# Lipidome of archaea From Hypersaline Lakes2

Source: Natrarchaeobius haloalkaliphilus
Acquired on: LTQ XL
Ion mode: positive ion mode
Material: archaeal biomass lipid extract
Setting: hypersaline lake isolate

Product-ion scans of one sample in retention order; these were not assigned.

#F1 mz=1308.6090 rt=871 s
|m/z (Th)|RA|
|:-:|:-:|
|326.906|65|
|345.247|16|
|412.898|68|
|431.254|31|
|498.291|17|
|498.938|63|
|500.013|17|
|517.239|39|
|584.658|78|
|585.448|40|
|586.194|10|
|603.266|34|
|670.428|23|
|671.096|99|
|672.085|28|
|689.251|33|
|690.278|10|
|757.105|100|
|758.210|15|
|775.192|25|
|842.905|80|
|844.107|23|
|861.247|15|
|928.995|35|
|930.118|14|
|1015.223|28|
|1101.109|11|
|1186.638|12|

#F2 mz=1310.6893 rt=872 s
|m/z (Th)|RA|
|:-:|:-:|
|326.982|64|
|345.261|23|
|412.867|57|
|431.287|30|
|498.870|93|
|499.938|19|
|517.242|36|
|518.314|11|
|584.961|100|
|586.168|26|
|603.230|45|
|670.220|14|
|671.073|88|
|672.133|32|
|689.162|29|
|756.405|30|
|757.151|79|
|758.090|32|
|775.117|21|
|842.273|12|
|843.024|72|
|844.066|22|
|861.257|17|
|929.056|52|
|930.156|11|
|1015.121|27|
|1016.187|11|
|1187.140|12|

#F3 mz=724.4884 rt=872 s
|m/z (Th)|RA|
|:-:|:-:|
|340.384|6|
|363.139|6|
|368.405|20|
|369.427|5|
|431.151|7|
|449.217|4|
|517.195|6|
|603.342|5|
|621.154|14|
|689.224|11|
|704.730|5|
|705.671|7|
|707.225|100|
|708.354|29|

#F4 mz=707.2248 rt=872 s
|m/z (Th)|RA|
|:-:|:-:|
|259.090|8|
|277.145|6|
|345.310|23|
|363.157|23|
|364.269|7|
|431.214|48|
|432.161|5|
|449.298|30|
|450.341|5|
|517.274|39|
|518.184|5|
|535.233|8|
|603.240|41|
|604.219|8|
|621.291|100|
|622.249|14|
|689.203|62|
|690.249|12|

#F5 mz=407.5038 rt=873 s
|m/z (Th)|RA|
|:-:|:-:|
|360.413|100|
|361.431|21|

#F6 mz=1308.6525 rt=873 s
|m/z (Th)|RA|
|:-:|:-:|
|327.023|74|
|345.331|21|
|412.817|74|
|431.193|31|
|432.326|12|
|498.467|34|
|499.139|67|
|517.174|37|
|584.195|25|
|585.043|96|
|585.981|21|
|603.278|42|
|670.362|23|
|671.061|100|
|671.978|23|
|689.202|30|
|756.525|32|
|757.137|88|
|758.114|29|
|775.326|29|
|843.038|72|
|844.036|24|
|861.298|15|
|928.872|50|
|930.217|20|
|1015.102|30|
|1016.104|12|
|1100.984|15|

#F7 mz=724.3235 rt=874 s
|m/z (Th)|RA|
|:-:|:-:|
|363.169|5|
|368.454|17|
|431.235|7|
|449.234|4|
|517.181|5|
|603.298|6|
|621.199|14|
|622.231|6|
|689.259|10|
|704.721|5|
|705.641|5|
|707.183|100|
|708.283|26|

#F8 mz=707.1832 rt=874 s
|m/z (Th)|RA|
|:-:|:-:|
|276.950|8|
|345.256|27|
|363.082|30|
|431.273|34|
|432.243|6|
|449.347|20|
|517.229|32|
|535.325|8|
|603.290|29|
|621.255|100|
|622.279|12|
|686.907|5|
|689.323|73|
|690.320|13|

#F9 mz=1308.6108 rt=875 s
|m/z (Th)|RA|
|:-:|:-:|
|326.952|82|
|345.156|19|
|411.696|9|
|412.817|58|
|413.972|10|
|431.301|30|
|432.386|11|
|498.942|76|
|517.172|35|
|584.230|17|
|585.023|76|
|586.129|11|
|603.309|34|
|670.891|100|
|672.046|25|
|689.303|25|
|757.001|86|
|757.909|27|
|775.343|17|
|842.442|12|
|843.101|66|
|844.224|12|
|861.291|9|
|929.202|30|
|929.996|15|
|1014.848|28|
|1101.386|9|
|1272.772|10|

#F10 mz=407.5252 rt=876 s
|m/z (Th)|RA|
|:-:|:-:|
|360.367|100|
|361.394|23|

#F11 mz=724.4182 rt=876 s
|m/z (Th)|RA|
|:-:|:-:|
|345.149|4|
|363.227|6|
|368.405|25|
|431.169|8|
|449.254|5|
|517.233|5|
|603.227|5|
|621.264|16|
|689.300|14|
|704.560|5|
|705.508|6|
|707.147|100|
|708.179|27|

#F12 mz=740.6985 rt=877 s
|m/z (Th)|RA|
|:-:|:-:|
|225.282|7|
|233.250|7|
|338.407|28|
|356.319|24|
|357.316|7|
|383.776|9|
|384.392|60|
|385.401|22|
|399.370|9|
|467.552|8|
|569.538|8|
|579.446|20|
|580.581|9|
|645.529|10|
|663.553|12|
|680.897|11|
|681.723|28|
|682.673|14|
|703.634|26|
|704.757|14|
|705.513|15|
|721.134|37|
|721.848|63|
|722.805|42|
|723.632|100|
|724.609|16|
|729.442|10|
|738.545|8|

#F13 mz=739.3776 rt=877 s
|m/z (Th)|RA|
|:-:|:-:|
|310.329|16|
|338.408|39|
|355.431|11|
|356.442|22|
|384.365|52|
|521.524|9|
|561.512|15|
|569.414|9|
|579.682|15|
|597.569|16|
|663.615|14|
|679.601|11|
|680.968|13|
|681.701|18|
|685.583|15|
|702.719|10|
|703.543|38|
|704.591|13|
|706.439|12|
|719.566|33|
|720.656|45|
|721.701|100|
|722.635|37|
|723.636|12|
|727.840|12|
|728.530|13|
|736.761|14|
|737.626|17|

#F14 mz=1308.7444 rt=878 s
|m/z (Th)|RA|
|:-:|:-:|
|326.188|19|
|327.161|48|
|345.275|25|
|412.255|16|
|412.892|57|
|431.235|30|
|498.542|75|
|499.203|49|
|517.329|34|
|584.892|92|
|586.155|13|
|603.319|39|
|670.952|93|
|672.092|21|
|689.322|21|
|756.978|100|
|758.104|31|
|775.174|15|
|842.921|79|
|844.059|27|
|861.141|17|
|929.026|43|
|930.129|28|
|947.418|30|
|1014.855|38|
|1187.200|17|
|1273.876|13|
|1306.671|18|

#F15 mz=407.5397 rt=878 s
|m/z (Th)|RA|
|:-:|:-:|
|360.429|100|
|361.368|26|

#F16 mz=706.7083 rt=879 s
|m/z (Th)|RA|
|:-:|:-:|
|155.105|78|
|240.852|34|
|294.341|9|
|327.236|14|
|345.154|18|
|368.432|100|
|369.399|14|
|431.178|13|
|467.346|9|
|517.225|18|
|559.401|9|
|603.063|27|
|621.496|13|
|645.420|11|
|654.926|30|
|655.807|10|
|663.379|10|
|669.545|10|
|670.820|22|
|671.569|27|
|672.497|10|
|686.683|15|
|687.554|52|
|688.642|35|
|689.550|81|
|690.601|22|
|695.786|20|
|704.541|37|

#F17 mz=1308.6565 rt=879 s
|m/z (Th)|RA|
|:-:|:-:|
|326.961|50|
|345.212|12|
|412.741|41|
|431.205|41|
|498.525|48|
|499.464|31|
|517.198|21|
|584.385|16|
|585.172|43|
|586.188|14|
|603.243|23|
|671.042|100|
|672.212|18|
|689.108|17|
|757.018|93|
|758.039|17|
|775.218|14|
|842.516|20|
|843.338|29|
|861.289|8|
|929.056|51|
|1016.155|7|
|1188.182|8|
|1206.339|8|
|1271.753|21|
|1284.031|11|
|1285.564|10|
|1288.918|9|

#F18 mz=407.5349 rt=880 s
|m/z (Th)|RA|
|:-:|:-:|
|360.447|100|

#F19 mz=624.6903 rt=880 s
|m/z (Th)|RA|
|:-:|:-:|
|605.509|7|
|606.879|12|
|607.564|100|
|608.555|39|
|609.479|6|
|614.028|4|

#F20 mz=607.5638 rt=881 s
|m/z (Th)|RA|
|:-:|:-:|
|221.222|21|
|239.245|5|
|265.259|10|
|283.101|8|
|309.308|11|
|325.391|17|
|327.263|100|
|328.320|9|
|369.328|32|
|370.363|11|
|413.245|60|
|414.395|11|
|519.675|21|
|520.708|4|
|563.656|16|
|588.777|4|

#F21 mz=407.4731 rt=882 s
|m/z (Th)|RA|
|:-:|:-:|
|360.354|100|
|361.397|25|
|362.402|5|

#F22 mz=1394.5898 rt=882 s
|m/z (Th)|RA|
|:-:|:-:|
|326.782|54|
|345.279|11|
|412.702|38|
|431.284|28|
|498.216|18|
|498.971|67|
|500.076|9|
|517.078|30|
|584.699|27|
|585.341|38|
|603.068|26|
|670.318|22|
|671.028|61|
|672.149|27|
|689.221|22|
|756.948|100|
|758.151|14|
|775.317|15|
|842.898|49|
|844.098|27|
|861.371|16|
|929.047|35|
|929.949|13|
|1015.146|24|
|1016.218|10|
|1101.385|12|
|1187.375|13|
|1356.798|10|

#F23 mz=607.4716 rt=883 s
|m/z (Th)|RA|
|:-:|:-:|
|133.135|27|
|177.052|28|
|221.195|22|
|239.204|5|
|265.232|12|
|309.177|8|
|325.367|8|
|327.371|100|
|328.375|12|
|369.329|34|
|370.374|9|
|413.384|66|
|414.410|11|
|563.501|16|
|564.517|6|
|587.606|4|
|588.963|7|

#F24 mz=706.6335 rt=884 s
|m/z (Th)|RA|
|:-:|:-:|
|155.094|100|
|156.112|10|
|240.883|59|
|259.236|11|
|327.002|51|
|345.219|13|
|363.236|11|
|369.419|11|
|380.266|16|
|413.254|12|
|466.210|18|
|552.359|16|
|559.845|23|
|584.988|12|
|602.460|15|
|603.296|13|
|611.871|11|
|638.455|10|
|645.402|28|
|646.514|13|
|654.949|27|
|656.068|10|
|670.978|38|
|686.734|22|
|687.669|39|
|688.806|34|
|689.619|37|
|704.613|19|

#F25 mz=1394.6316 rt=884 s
|m/z (Th)|RA|
|:-:|:-:|
|326.926|55|
|345.290|16|
|412.439|17|
|413.083|43|
|431.218|24|
|498.268|18|
|498.981|66|
|499.967|15|
|517.135|35|
|584.410|10|
|585.022|77|
|586.141|13|
|603.469|24|
|670.957|100|
|672.231|17|
|689.319|21|
|690.266|13|
|756.723|63|
|757.357|36|
|758.275|14|
|775.149|16|
|843.067|69|
|844.019|19|
|861.298|12|
|929.007|48|
|929.913|16|
|1014.802|24|
|1101.183|13|

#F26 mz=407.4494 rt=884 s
|m/z (Th)|RA|
|:-:|:-:|
|360.418|100|
|361.404|27|

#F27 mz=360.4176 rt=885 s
|m/z (Th)|RA|
|:-:|:-:|
|207.213|19|
|240.270|17|
|278.189|46|
|289.149|100|

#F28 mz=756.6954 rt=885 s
|m/z (Th)|RA|
|:-:|:-:|
|155.125|21|
|240.848|10|
|326.893|10|
|369.451|47|
|370.456|12|
|371.370|19|
|385.361|10|
|413.322|11|
|596.142|9|
|653.436|18|
|662.411|14|
|695.373|15|
|697.483|24|
|703.504|10|
|704.688|24|
|719.616|29|
|720.730|18|
|721.545|16|
|736.801|44|
|737.539|100|
|738.445|99|
|739.585|71|
|740.591|14|
|743.719|10|
|745.670|27|
|746.430|27|
|747.049|13|
|754.594|15|

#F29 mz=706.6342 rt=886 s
|m/z (Th)|RA|
|:-:|:-:|
|155.087|100|
|240.816|60|
|242.080|10|
|259.235|11|
|294.193|8|
|326.870|31|
|345.272|15|
|363.186|7|
|380.275|15|
|412.869|13|
|466.191|20|
|499.001|8|
|516.974|13|
|552.233|12|
|553.161|7|
|559.565|12|
|585.002|11|
|602.730|10|
|645.374|21|
|646.350|8|
|654.886|25|
|655.711|16|
|669.384|8|
|671.151|25|
|686.766|13|
|687.552|12|
|688.370|20|
|689.512|38|

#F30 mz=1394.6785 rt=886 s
|m/z (Th)|RA|
|:-:|:-:|
|326.834|52|
|345.196|20|
|412.227|16|
|413.003|46|
|431.214|25|
|498.288|16|
|499.021|65|
|500.108|12|
|517.076|33|
|584.322|20|
|585.072|76|
|586.022|20|
|603.279|26|
|670.909|100|
|672.039|16|
|689.210|25|
|756.413|27|
|757.036|69|
|758.075|24|
|775.198|30|
|842.471|14|
|843.081|69|
|844.059|23|
|861.277|10|
|929.032|51|
|930.167|13|
|947.264|13|
|1014.925|32|

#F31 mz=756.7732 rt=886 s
|m/z (Th)|RA|
|:-:|:-:|
|155.144|17|
|240.901|19|
|339.169|7|
|368.390|76|
|371.396|15|
|466.411|8|
|537.578|8|
|592.895|10|
|652.732|8|
|653.557|13|
|695.866|17|
|696.496|8|
|697.589|17|
|704.651|8|
|709.712|7|
|719.505|19|
|720.672|16|
|721.591|17|
|722.701|11|
|723.624|9|
|736.902|44|
|737.761|100|
|738.585|45|
|739.481|81|
|740.355|32|
|743.855|10|
|746.287|30|
|754.699|14|

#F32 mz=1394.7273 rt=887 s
|m/z (Th)|RA|
|:-:|:-:|
|326.848|61|
|345.228|18|
|412.356|11|
|413.014|57|
|431.255|29|
|498.281|13|
|498.972|58|
|499.914|11|
|517.113|29|
|584.297|16|
|585.040|94|
|586.021|16|
|603.202|28|
|670.955|100|
|672.104|23|
|689.312|30|
|757.000|91|
|758.021|25|
|775.287|21|
|842.146|14|
|843.162|75|
|844.250|20|
|928.583|21|
|929.302|34|
|947.246|12|
|1014.913|30|
|1016.239|13|
|1100.962|17|

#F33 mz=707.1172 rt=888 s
|m/z (Th)|RA|
|:-:|:-:|
|155.090|100|
|156.057|9|
|240.936|52|
|259.157|12|
|327.124|23|
|345.242|8|
|363.291|8|
|368.437|14|
|380.167|15|
|431.202|9|
|466.291|15|
|498.926|12|
|517.284|9|
|552.488|9|
|559.614|12|
|602.510|17|
|603.472|11|
|645.396|13|
|646.278|17|
|654.989|36|
|655.802|11|
|670.955|13|
|671.780|8|
|686.778|8|
|687.745|15|
|688.892|28|
|689.708|19|
|705.537|8|

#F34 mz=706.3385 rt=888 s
|m/z (Th)|RA|
|:-:|:-:|
|155.043|100|
|156.126|8|
|241.098|30|
|259.052|8|
|294.298|9|
|327.083|30|
|345.252|12|
|363.277|8|
|368.408|27|
|380.289|14|
|466.230|15|
|498.863|7|
|517.155|12|
|552.373|15|
|559.594|16|
|584.942|7|
|602.411|20|
|612.025|9|
|645.560|21|
|646.248|9|
|654.962|24|
|670.546|6|
|671.411|12|
|686.642|12|
|687.601|22|
|689.317|28|
|695.685|6|
|703.884|7|

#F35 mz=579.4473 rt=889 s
|m/z (Th)|RA|
|:-:|:-:|
|133.157|36|
|177.143|25|
|221.173|15|
|265.299|8|
|309.285|12|
|327.298|100|
|328.343|11|
|341.370|36|
|342.387|5|
|385.250|53|
|386.287|11|
|447.547|5|
|491.542|24|
|492.590|5|
|535.417|18|

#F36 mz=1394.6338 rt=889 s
|m/z (Th)|RA|
|:-:|:-:|
|326.882|52|
|345.260|14|
|412.247|11|
|412.959|45|
|414.033|11|
|431.308|15|
|499.033|74|
|517.265|25|
|584.464|11|
|585.119|90|
|586.156|10|
|603.281|35|
|670.892|100|
|672.071|25|
|689.216|21|
|756.416|27|
|757.064|63|
|758.017|20|
|775.197|16|
|843.032|67|
|844.116|17|
|861.251|10|
|928.948|38|
|930.037|17|
|947.276|9|
|1014.398|12|
|1015.211|19|
|1101.175|8|

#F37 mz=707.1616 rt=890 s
|m/z (Th)|RA|
|:-:|:-:|
|155.147|100|
|156.158|8|
|240.972|40|
|241.879|6|
|259.266|11|
|326.913|34|
|345.197|9|
|363.214|11|
|380.147|10|
|431.231|14|
|466.223|16|
|467.272|6|
|498.900|11|
|517.091|7|
|552.419|6|
|559.958|13|
|584.919|11|
|602.521|12|
|603.407|8|
|645.663|19|
|654.803|26|
|655.797|14|
|671.066|16|
|672.271|7|
|687.691|9|
|688.519|8|
|689.308|23|
|690.256|8|

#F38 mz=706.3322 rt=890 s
|m/z (Th)|RA|
|:-:|:-:|
|155.070|100|
|156.150|9|
|241.072|52|
|259.208|8|
|326.878|44|
|345.304|17|
|368.434|17|
|380.377|12|
|412.983|9|
|431.214|7|
|449.316|11|
|466.192|18|
|499.024|14|
|552.265|17|
|559.593|15|
|585.052|9|
|602.320|17|
|603.223|19|
|645.528|21|
|654.857|34|
|655.630|12|
|670.996|30|
|672.142|8|
|686.698|11|
|687.530|28|
|688.737|23|
|689.590|26|
|704.688|11|

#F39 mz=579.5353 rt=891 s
|m/z (Th)|RA|
|:-:|:-:|
|133.110|38|
|177.157|28|
|221.094|23|
|239.267|6|
|265.263|11|
|283.261|5|
|297.312|11|
|309.380|14|
|327.228|100|
|328.217|14|
|341.221|40|
|342.266|8|
|385.287|67|
|386.388|15|
|491.550|24|
|492.525|6|
|535.522|19|
|536.587|4|

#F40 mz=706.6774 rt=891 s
|m/z (Th)|RA|
|:-:|:-:|
|155.073|100|
|240.916|55|
|294.203|8|
|326.910|43|
|327.919|11|
|345.225|11|
|363.200|7|
|380.302|14|
|412.690|10|
|466.248|18|
|498.686|15|
|516.661|10|
|552.349|15|
|559.533|8|
|560.380|11|
|584.442|8|
|602.411|14|
|603.304|12|
|611.889|18|
|638.487|10|
|645.510|17|
|654.933|43|
|655.817|9|
|671.096|20|
|687.668|22|
|689.267|31|
|689.959|10|
|704.493|9|

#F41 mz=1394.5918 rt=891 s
|m/z (Th)|RA|
|:-:|:-:|
|327.013|42|
|345.223|20|
|412.333|28|
|413.049|42|
|431.241|23|
|498.893|100|
|517.138|25|
|584.223|13|
|585.012|86|
|586.091|18|
|603.227|30|
|670.580|65|
|671.212|49|
|672.130|25|
|689.190|22|
|756.318|33|
|757.087|73|
|758.049|22|
|775.242|15|
|842.354|16|
|843.112|71|
|844.147|19|
|929.091|45|
|930.124|17|
|947.288|15|
|1015.118|27|
|1016.068|11|
|1101.093|19|

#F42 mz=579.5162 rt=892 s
|m/z (Th)|RA|
|:-:|:-:|
|133.155|44|
|177.109|27|
|221.163|23|
|239.268|5|
|265.254|12|
|283.268|5|
|297.262|15|
|309.244|12|
|327.326|100|
|328.360|13|
|341.243|35|
|342.403|9|
|385.323|70|
|386.432|13|
|491.554|25|
|492.527|7|
|535.520|17|
|536.587|5|

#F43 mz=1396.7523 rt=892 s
|m/z (Th)|RA|
|:-:|:-:|
|326.953|70|
|345.238|19|
|412.814|65|
|413.933|18|
|431.341|23|
|498.963|84|
|500.072|26|
|517.173|37|
|584.531|60|
|585.163|71|
|586.007|23|
|603.186|33|
|670.361|40|
|671.069|92|
|672.025|34|
|689.286|32|
|756.987|100|
|758.004|34|
|775.340|26|
|842.440|23|
|843.058|69|
|844.079|44|
|861.179|16|
|929.083|53|
|930.125|26|
|1015.145|24|
|1100.986|19|
|1186.938|16|

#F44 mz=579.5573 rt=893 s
|m/z (Th)|RA|
|:-:|:-:|
|177.139|26|
|221.150|20|
|239.303|6|
|265.247|11|
|283.260|5|
|297.323|11|
|309.324|11|
|327.245|100|
|328.305|9|
|341.216|33|
|342.390|7|
|385.305|63|
|386.379|13|
|491.564|21|
|535.491|20|
|536.515|7|

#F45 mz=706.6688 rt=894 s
|m/z (Th)|RA|
|:-:|:-:|
|155.104|100|
|156.130|11|
|241.050|45|
|259.173|11|
|294.170|7|
|326.815|30|
|345.324|11|
|380.301|13|
|412.888|9|
|431.152|9|
|449.270|7|
|466.339|17|
|516.609|10|
|552.301|11|
|559.382|10|
|584.892|9|
|602.409|15|
|603.190|7|
|638.279|7|
|645.789|18|
|654.724|20|
|655.521|17|
|670.620|13|
|671.548|17|
|687.567|10|
|688.648|10|
|689.485|29|
|690.211|12|

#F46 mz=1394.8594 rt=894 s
|m/z (Th)|RA|
|:-:|:-:|
|327.131|56|
|345.208|19|
|412.812|54|
|413.865|13|
|431.300|28|
|498.861|100|
|499.863|16|
|517.289|28|
|584.412|17|
|585.015|85|
|586.011|20|
|603.248|28|
|670.463|28|
|671.147|85|
|672.075|21|
|689.187|27|
|756.501|33|
|757.132|61|
|758.072|28|
|775.240|19|
|842.401|34|
|843.146|52|
|843.971|21|
|861.316|15|
|929.074|62|
|930.048|13|
|947.278|11|
|1014.951|37|

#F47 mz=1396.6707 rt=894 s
|m/z (Th)|RA|
|:-:|:-:|
|326.951|47|
|345.264|20|
|412.891|56|
|413.953|13|
|431.224|22|
|498.221|19|
|499.019|63|
|499.968|17|
|517.180|23|
|585.084|79|
|586.088|20|
|603.229|23|
|604.295|10|
|671.047|100|
|672.180|30|
|689.274|21|
|756.448|22|
|757.049|70|
|758.097|37|
|775.434|18|
|843.061|60|
|844.116|32|
|861.262|15|
|929.044|56|
|930.128|20|
|947.269|11|
|1015.078|34|
|1016.234|16|

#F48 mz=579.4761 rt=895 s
|m/z (Th)|RA|
|:-:|:-:|
|177.186|29|
|221.201|19|
|239.231|5|
|265.319|10|
|283.273|6|
|297.288|12|
|309.256|10|
|327.285|100|
|328.309|12|
|341.329|42|
|385.360|67|
|386.355|13|
|491.542|23|
|535.465|20|
|536.471|7|

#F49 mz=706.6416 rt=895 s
|m/z (Th)|RA|
|:-:|:-:|
|155.187|100|
|241.008|42|
|259.139|13|
|326.924|35|
|345.332|14|
|363.113|10|
|380.381|15|
|412.898|11|
|431.239|8|
|466.379|16|
|499.138|9|
|516.841|8|
|559.646|11|
|584.943|9|
|602.636|21|
|603.399|12|
|645.769|20|
|646.780|7|
|654.728|21|
|655.618|16|
|670.498|7|
|671.351|14|
|686.475|6|
|687.526|16|
|688.431|20|
|689.384|24|
|690.332|10|
|704.636|10|

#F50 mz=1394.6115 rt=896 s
|m/z (Th)|RA|
|:-:|:-:|
|326.322|10|
|327.101|45|
|345.280|16|
|412.876|53|
|431.280|23|
|498.344|19|
|498.973|68|
|500.053|13|
|517.350|41|
|584.468|27|
|585.109|60|
|586.192|13|
|603.283|28|
|670.357|15|
|671.069|86|
|672.133|31|
|689.123|32|
|756.995|100|
|757.940|15|
|775.257|22|
|843.006|82|
|844.147|16|
|861.352|21|
|929.015|50|
|929.956|17|
|1015.091|25|
|1033.210|11|
|1101.112|14|

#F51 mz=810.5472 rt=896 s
|m/z (Th)|RA|
|:-:|:-:|
|345.065|5|
|363.160|5|
|431.199|10|
|449.272|10|
|517.215|15|
|535.166|8|
|603.307|8|
|689.221|10|
|707.269|24|
|708.361|6|
|775.192|16|
|776.308|5|
|791.583|5|
|793.263|100|
|794.213|33|
